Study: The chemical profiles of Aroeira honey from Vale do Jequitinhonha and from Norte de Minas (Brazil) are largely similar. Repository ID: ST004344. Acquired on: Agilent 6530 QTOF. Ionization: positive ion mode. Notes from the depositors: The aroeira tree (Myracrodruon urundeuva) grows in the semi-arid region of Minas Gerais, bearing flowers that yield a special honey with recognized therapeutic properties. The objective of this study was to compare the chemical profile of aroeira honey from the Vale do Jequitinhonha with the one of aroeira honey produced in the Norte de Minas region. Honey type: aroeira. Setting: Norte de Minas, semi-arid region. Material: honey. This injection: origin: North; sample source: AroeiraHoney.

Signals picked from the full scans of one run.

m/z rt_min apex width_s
227.126 7.26 7.4e3 5
148.076 7.29 5.2e3 4
154.087 7.30 2.4e4 5
186.149 7.30 5.6e3 28
222.074 7.31 1.0e4 5
200.092 7.31 1.1e4 6
156.139 7.32 1.1e4 5
208.134 7.33 8.4e3 4
170.081 7.34 5.0e3 4
138.072 7.35 2.2e5 4
121.047 7.35 2.5e4 5
118.065 7.35 1.5e4 5
184.077 7.35 9.0e3 4
125.040 7.36 2.9e4 4
470.163 7.46 5.6e3 5
448.182 7.47 7.4e3 5
158.061 7.47 7.2e3 4
395.182 7.47 5.3e3 3
216.103 7.48 9.5e3 4
203.053 7.52 8.1e3 114
121.052 7.54 9.5e3 32
529.153 7.58 1.3e4 4
367.100 7.58 5.3e3 6
520.203 7.60 5.5e3 8
291.135 7.67 7.2e3 4
106.066 7.69 8.4e3 4
300.181 7.70 2.1e4 4
381.145 7.70 6.1e3 125
340.140 7.71 6.8e4 10
358.150 7.72 3.2e4 11
220.134 7.74 5.7e3 6
261.131 7.80 2.5e4 12
360.106 7.80 6.8e3 5
580.224 7.85 1.0e4 4
311.111 7.85 1.0e4 5
602.206 7.85 5.0e3 4
323.112 7.87 5.5e3 6
258.150 7.90 8.6e3 4
146.060 7.92 5.4e3 5
289.119 7.96 2.3e4 4
